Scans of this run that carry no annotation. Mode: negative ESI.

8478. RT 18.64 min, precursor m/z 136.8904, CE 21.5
# mz | Abund [%]
136.890 | 100
93.033 | 21
93.044 | 8
52.991 | 4
73.072 | 3

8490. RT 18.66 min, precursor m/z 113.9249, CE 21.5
# mz | Abund [%]
68.994 | 100
113.925 | 99
69.998 | 89
97.930 | 12
57.033 | 3
77.107 | 2

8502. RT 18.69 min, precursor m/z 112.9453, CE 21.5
# mz | Abund [%]
68.994 | 100

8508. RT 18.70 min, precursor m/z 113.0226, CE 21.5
# mz | Abund [%]
68.994 | 100

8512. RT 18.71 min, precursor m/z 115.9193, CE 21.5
# mz | Abund [%]
115.919 | 100
99.924 | 11
71.060 | 2

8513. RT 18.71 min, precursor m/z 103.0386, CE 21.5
# mz | Abund [%]
57.033 | 100
100.924 | 47
103.039 | 35
59.049 | 27
99.924 | 10

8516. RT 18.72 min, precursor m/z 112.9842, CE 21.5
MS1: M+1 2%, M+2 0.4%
# mz | Abund [%]
68.994 | 100
112.984 | 11

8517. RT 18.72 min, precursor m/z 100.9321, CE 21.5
# mz | Abund [%]
100.932 | 100
100.925 | 56
99.924 | 41
100.944 | 17

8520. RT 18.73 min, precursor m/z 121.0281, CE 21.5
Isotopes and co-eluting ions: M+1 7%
# mz | Abund [%]
121.028 | 100
69.534 | 35
69.538 | 29
89.875 | 5
76.240 | 5
100.841 | 4
114.343 | 4

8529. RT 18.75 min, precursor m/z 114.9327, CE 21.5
# mz | Abund [%]
114.933 | 100
99.924 | 59
68.994 | 31
97.930 | 10
102.873 | 2
51.035 | 2

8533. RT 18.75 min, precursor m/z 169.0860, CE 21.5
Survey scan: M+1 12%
# mz | Abund [%]
125.096 | 100
169.086 | 37
134.893 | 11
71.049 | 11
92.879 | 10
84.928 | 9
54.075 | 8

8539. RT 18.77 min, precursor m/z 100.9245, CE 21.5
# mz | Abund [%]
100.932 | 100
100.924 | 53
99.924 | 37
100.944 | 15

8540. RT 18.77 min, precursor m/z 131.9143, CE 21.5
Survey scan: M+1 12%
# mz | Abund [%]
115.919 | 100
99.924 | 15
70.002 | 8
69.998 | 6
100.932 | 5

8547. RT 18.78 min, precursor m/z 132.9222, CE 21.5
# mz | Abund [%]
115.919 | 100
132.922 | 20
100.932 | 6
116.920 | 5

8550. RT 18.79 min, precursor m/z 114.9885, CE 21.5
# mz | Abund [%]
99.924 | 100
68.994 | 40
97.930 | 14
114.988 | 4

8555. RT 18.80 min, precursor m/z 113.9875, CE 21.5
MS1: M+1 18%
# mz | Abund [%]
68.994 | 100
69.998 | 90
113.987 | 22
97.930 | 11
59.049 | 3
57.033 | 3
75.056 | 2

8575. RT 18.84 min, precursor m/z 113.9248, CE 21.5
# mz | Abund [%]
113.925 | 100
68.994 | 98
69.998 | 89
97.930 | 11
73.895 | 2

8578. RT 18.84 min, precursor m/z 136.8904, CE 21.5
# mz | Abund [%]
136.890 | 100
93.033 | 16
93.044 | 11

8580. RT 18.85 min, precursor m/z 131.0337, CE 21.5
# mz | Abund [%]
113.925 | 100
99.924 | 54
70.098 | 46
87.044 | 34
70.093 | 25
131.034 | 21

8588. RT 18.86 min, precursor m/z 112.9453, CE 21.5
# mz | Abund [%]
68.994 | 100

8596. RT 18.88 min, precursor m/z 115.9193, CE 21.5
# mz | Abund [%]
115.919 | 100
99.924 | 10

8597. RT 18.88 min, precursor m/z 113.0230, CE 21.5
# mz | Abund [%]
68.994 | 100

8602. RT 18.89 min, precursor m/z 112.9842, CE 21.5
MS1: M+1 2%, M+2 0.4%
# mz | Abund [%]
68.994 | 100
112.984 | 11

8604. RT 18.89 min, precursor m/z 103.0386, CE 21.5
# mz | Abund [%]
57.033 | 100
100.924 | 48
59.049 | 31
103.038 | 29

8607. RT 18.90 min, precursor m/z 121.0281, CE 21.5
# mz | Abund [%]
121.028 | 100
78.905 | 5

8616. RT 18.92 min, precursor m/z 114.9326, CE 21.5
# mz | Abund [%]
114.933 | 100
99.924 | 55
68.994 | 34
97.930 | 11

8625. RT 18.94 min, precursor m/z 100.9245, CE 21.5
# mz | Abund [%]
100.924 | 100
70.970 | 1

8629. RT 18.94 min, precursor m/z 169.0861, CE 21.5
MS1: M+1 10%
# mz | Abund [%]
125.096 | 100
169.086 | 43
97.064 | 10
53.009 | 9
50.946 | 9
111.007 | 9

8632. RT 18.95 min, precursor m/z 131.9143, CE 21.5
# mz | Abund [%]
115.919 | 100
99.924 | 20
70.002 | 8
69.998 | 6
100.932 | 4

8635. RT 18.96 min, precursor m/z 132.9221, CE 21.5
# mz | Abund [%]
115.919 | 100
132.922 | 21
100.932 | 5
116.919 | 4

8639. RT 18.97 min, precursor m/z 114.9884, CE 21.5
# mz | Abund [%]
99.924 | 100
68.994 | 25
97.930 | 14
114.988 | 3

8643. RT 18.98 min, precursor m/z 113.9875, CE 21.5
# mz | Abund [%]
68.994 | 100
69.998 | 90
113.987 | 23
97.930 | 16
59.048 | 3
57.033 | 3
80.974 | 2
63.909 | 2

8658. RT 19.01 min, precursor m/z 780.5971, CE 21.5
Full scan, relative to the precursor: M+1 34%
# mz | Abund [%]
112.984 | 100
68.994 | 11
110.905 | 4
319.004 | 4
313.849 | 4

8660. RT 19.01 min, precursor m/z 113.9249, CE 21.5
# mz | Abund [%]
113.925 | 100
68.994 | 80
69.998 | 70
97.930 | 12
59.049 | 3

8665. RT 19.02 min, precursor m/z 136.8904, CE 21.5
# mz | Abund [%]
136.890 | 100
93.033 | 14
93.044 | 6
116.047 | 4
125.847 | 3

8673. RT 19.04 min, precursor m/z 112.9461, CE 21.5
# mz | Abund [%]
68.994 | 100

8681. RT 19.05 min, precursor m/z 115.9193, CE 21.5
# mz | Abund [%]
115.919 | 100
99.924 | 11

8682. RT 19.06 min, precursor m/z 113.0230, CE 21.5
# mz | Abund [%]
68.994 | 100

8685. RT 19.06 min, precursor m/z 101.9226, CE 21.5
# mz | Abund [%]
99.924 | 100
101.923 | 50

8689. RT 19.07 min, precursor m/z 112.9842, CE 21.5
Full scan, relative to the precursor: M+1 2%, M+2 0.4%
# mz | Abund [%]
68.994 | 100
112.984 | 10

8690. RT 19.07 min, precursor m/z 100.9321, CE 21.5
# mz | Abund [%]
100.932 | 100
51.905 | 1

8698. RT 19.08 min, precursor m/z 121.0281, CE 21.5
# mz | Abund [%]
121.028 | 100
105.939 | 4
50.041 | 4
82.889 | 4

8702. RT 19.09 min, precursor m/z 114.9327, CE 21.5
# mz | Abund [%]
114.933 | 100
99.924 | 62
68.994 | 32
97.930 | 9
62.968 | 2
73.967 | 2
50.936 | 2

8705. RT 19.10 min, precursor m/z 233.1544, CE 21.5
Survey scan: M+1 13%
# mz | Abund [%]
233.154 | 100
200.940 | 3
188.941 | 3
201.940 | 3

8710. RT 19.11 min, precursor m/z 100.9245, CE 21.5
# mz | Abund [%]
100.932 | 100
100.925 | 50
99.924 | 40
100.944 | 15
101.023 | 1

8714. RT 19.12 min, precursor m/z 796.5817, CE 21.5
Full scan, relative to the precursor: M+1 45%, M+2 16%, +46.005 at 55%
# mz | Abund [%]
158.974 | 100
115.919 | 42
277.217 | 21
796.585 | 17
100.932 | 13
339.326 | 8
751.319 | 4
748.273 | 3
716.213 | 3
642.974 | 3

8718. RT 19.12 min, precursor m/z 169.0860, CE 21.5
# mz | Abund [%]
125.096 | 100
169.086 | 37
106.957 | 11
58.042 | 9

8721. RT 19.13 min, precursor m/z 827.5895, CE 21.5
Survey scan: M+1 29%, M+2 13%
# mz | Abund [%]
158.974 | 100
115.919 | 43
159.975 | 20
100.932 | 10
116.919 | 8
569.457 | 5
199.952 | 5
91.115 | 5
444.825 | 5
99.093 | 5

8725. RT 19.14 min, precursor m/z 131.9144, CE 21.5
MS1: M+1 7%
# mz | Abund [%]
115.919 | 100
99.924 | 15
70.000 | 13
100.932 | 5

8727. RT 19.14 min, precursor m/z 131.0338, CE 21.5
# mz | Abund [%]
113.925 | 100
99.924 | 48
87.044 | 30
131.034 | 16

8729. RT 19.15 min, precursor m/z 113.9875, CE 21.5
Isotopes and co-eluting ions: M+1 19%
# mz | Abund [%]
68.994 | 100
69.998 | 95
113.988 | 20
97.930 | 13
59.049 | 2
89.088 | 2
91.984 | 2
85.868 | 2

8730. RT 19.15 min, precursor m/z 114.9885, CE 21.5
# mz | Abund [%]
99.924 | 100
68.994 | 44
97.930 | 11
114.988 | 4
108.975 | 3
100.940 | 3
60.018 | 2

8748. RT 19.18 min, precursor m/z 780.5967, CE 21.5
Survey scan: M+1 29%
# mz | Abund [%]
112.984 | 100
68.994 | 11
71.120 | 6
71.114 | 4
507.116 | 3
139.208 | 3
175.453 | 2
161.343 | 2
153.461 | 2
166.338 | 2

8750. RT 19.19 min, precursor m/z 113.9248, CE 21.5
# mz | Abund [%]
113.925 | 100
68.994 | 98
69.998 | 80
97.930 | 11

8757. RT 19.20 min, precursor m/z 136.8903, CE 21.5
# mz | Abund [%]
136.890 | 100
93.033 | 20
93.045 | 11
62.006 | 3

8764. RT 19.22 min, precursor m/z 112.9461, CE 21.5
# mz | Abund [%]
68.994 | 100

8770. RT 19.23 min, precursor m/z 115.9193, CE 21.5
# mz | Abund [%]
115.919 | 100
99.924 | 10
70.848 | 2

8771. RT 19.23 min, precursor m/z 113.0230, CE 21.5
# mz | Abund [%]
68.994 | 100

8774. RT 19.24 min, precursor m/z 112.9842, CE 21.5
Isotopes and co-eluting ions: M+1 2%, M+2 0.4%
# mz | Abund [%]
68.994 | 100
112.984 | 11

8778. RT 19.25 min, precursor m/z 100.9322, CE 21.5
# mz | Abund [%]
100.932 | 100
67.072 | 1

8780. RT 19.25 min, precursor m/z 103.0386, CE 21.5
# mz | Abund [%]
57.033 | 100
100.924 | 44
103.039 | 30
59.049 | 23

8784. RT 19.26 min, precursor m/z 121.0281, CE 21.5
# mz | Abund [%]
121.028 | 100
84.929 | 5
94.029 | 5

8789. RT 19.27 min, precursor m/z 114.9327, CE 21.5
# mz | Abund [%]
114.933 | 100
99.924 | 55
68.994 | 28
97.930 | 9

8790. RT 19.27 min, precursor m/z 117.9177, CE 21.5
# mz | Abund [%]
99.924 | 100
117.918 | 34
100.925 | 15
101.922 | 3

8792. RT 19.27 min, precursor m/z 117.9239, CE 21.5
# mz | Abund [%]
117.927 | 100
99.924 | 67
100.924 | 8
101.923 | 3

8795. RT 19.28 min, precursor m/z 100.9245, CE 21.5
# mz | Abund [%]
100.924 | 100
81.011 | 1
71.983 | 1

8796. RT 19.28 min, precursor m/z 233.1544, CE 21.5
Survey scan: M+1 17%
# mz | Abund [%]
233.154 | 100
188.941 | 4
200.939 | 4
201.940 | 4
147.925 | 2

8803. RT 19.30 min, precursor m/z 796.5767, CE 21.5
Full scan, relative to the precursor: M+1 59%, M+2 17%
# mz | Abund [%]
158.974 | 100
115.919 | 42
100.932 | 15

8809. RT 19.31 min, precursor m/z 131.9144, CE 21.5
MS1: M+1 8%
# mz | Abund [%]
115.919 | 100
99.924 | 16
100.932 | 6

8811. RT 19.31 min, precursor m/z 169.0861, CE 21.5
# mz | Abund [%]
125.096 | 100
70.618 | 56
169.086 | 39
71.049 | 11
142.518 | 9

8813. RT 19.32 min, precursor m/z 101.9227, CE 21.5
# mz | Abund [%]
99.924 | 100
101.923 | 53

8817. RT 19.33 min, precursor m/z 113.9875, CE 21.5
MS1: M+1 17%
# mz | Abund [%]
68.994 | 100
69.997 | 82
113.988 | 19
97.930 | 13
70.000 | 11
59.049 | 4
78.937 | 2

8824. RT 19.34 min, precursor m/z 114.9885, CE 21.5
# mz | Abund [%]
99.924 | 100
68.994 | 34
97.930 | 16
114.988 | 5
57.899 | 3
83.036 | 3

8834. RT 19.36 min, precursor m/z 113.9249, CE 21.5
# mz | Abund [%]
113.925 | 100
68.994 | 93
69.998 | 76
97.930 | 9
57.033 | 3
66.885 | 2

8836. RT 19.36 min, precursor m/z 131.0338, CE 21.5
# mz | Abund [%]
113.925 | 100
99.924 | 76
87.044 | 38
131.034 | 9

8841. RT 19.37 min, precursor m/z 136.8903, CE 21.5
# mz | Abund [%]
136.890 | 100
93.033 | 16
93.044 | 7
78.086 | 2

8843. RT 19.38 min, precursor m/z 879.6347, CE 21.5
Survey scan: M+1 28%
# mz | Abund [%]
843.676 | 100
309.732 | 69
61.032 | 67
229.946 | 62
89.023 | 59
93.027 | 59

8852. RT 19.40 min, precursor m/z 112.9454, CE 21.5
# mz | Abund [%]
68.994 | 100

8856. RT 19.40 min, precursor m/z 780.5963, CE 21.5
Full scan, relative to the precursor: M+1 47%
# mz | Abund [%]
112.984 | 100
68.994 | 10

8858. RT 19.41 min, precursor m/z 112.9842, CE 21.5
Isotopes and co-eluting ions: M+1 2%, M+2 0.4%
# mz | Abund [%]
68.994 | 100
112.984 | 10

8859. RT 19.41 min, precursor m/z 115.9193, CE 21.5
# mz | Abund [%]
115.919 | 100
99.924 | 11
70.940 | 2

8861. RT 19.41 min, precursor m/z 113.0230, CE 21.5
# mz | Abund [%]
68.994 | 100

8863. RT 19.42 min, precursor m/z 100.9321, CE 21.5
# mz | Abund [%]
100.932 | 100
100.924 | 53
99.924 | 36
100.944 | 15
100.965 | 1

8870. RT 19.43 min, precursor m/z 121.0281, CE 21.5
# mz | Abund [%]
121.028 | 100
97.268 | 14
100.499 | 5
60.167 | 4

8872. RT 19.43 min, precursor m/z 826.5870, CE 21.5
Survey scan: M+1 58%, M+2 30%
# mz | Abund [%]
158.974 | 100
115.919 | 41
100.932 | 15
707.054 | 3
735.205 | 3
432.743 | 3
666.241 | 3
561.266 | 3

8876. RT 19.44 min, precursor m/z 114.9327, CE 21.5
# mz | Abund [%]
114.933 | 100
99.924 | 60
68.994 | 34
97.930 | 11
76.885 | 2
73.095 | 2
78.901 | 2

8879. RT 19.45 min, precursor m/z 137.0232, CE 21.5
# mz | Abund [%]
93.033 | 100
137.023 | 99
93.044 | 41
61.896 | 19
59.965 | 16

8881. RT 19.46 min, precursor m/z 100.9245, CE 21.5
# mz | Abund [%]
100.925 | 100
57.033 | 2
89.087 | 1

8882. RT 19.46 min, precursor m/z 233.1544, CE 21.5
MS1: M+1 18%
# mz | Abund [%]
233.154 | 100
188.942 | 4
200.939 | 4
201.940 | 4
168.163 | 2
67.020 | 2
176.941 | 2
73.962 | 2

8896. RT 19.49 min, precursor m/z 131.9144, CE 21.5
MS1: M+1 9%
# mz | Abund [%]
115.919 | 100
99.924 | 18
70.566 | 9
100.932 | 5

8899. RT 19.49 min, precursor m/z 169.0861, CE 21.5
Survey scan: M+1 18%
# mz | Abund [%]
125.096 | 100
71.117 | 33
169.086 | 33
71.121 | 25
71.049 | 11
64.738 | 11
50.433 | 10
134.548 | 9
116.690 | 9

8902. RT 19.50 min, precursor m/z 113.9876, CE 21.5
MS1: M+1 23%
# mz | Abund [%]
68.994 | 100
69.997 | 79
113.988 | 19
97.930 | 14
70.000 | 10
59.049 | 3

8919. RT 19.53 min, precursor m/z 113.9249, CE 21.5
# mz | Abund [%]
113.925 | 100
68.994 | 88
69.998 | 78
97.930 | 9
59.049 | 3
73.012 | 2

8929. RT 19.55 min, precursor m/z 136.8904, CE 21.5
# mz | Abund [%]
136.891 | 100
93.033 | 17
93.044 | 10
116.000 | 3

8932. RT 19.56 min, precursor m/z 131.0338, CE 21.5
# mz | Abund [%]
113.925 | 100
99.924 | 67
87.043 | 47
131.033 | 12
87.039 | 8
71.041 | 7
65.004 | 7

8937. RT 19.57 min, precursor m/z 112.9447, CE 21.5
# mz | Abund [%]
68.994 | 100

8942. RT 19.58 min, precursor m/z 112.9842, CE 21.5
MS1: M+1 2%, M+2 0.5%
# mz | Abund [%]
68.994 | 100
112.984 | 10

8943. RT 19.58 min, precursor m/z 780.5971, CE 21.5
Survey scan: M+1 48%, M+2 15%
# mz | Abund [%]
112.984 | 100
68.994 | 11

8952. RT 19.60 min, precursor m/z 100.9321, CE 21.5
# mz | Abund [%]
100.932 | 100
70.942 | 4

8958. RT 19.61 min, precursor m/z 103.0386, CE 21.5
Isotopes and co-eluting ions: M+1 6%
# mz | Abund [%]
57.033 | 100
100.925 | 39
103.039 | 26
59.049 | 13
76.886 | 10

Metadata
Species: Solanum lycopersicum
Instrument: Thermo Q Exactive Plus Orbitrap
Method: C30 reversed phase, negative mode
Strain: Moneymaker
Treatment: control (no waterlogging)
Extract: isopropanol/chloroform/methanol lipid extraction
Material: roots
Dataset: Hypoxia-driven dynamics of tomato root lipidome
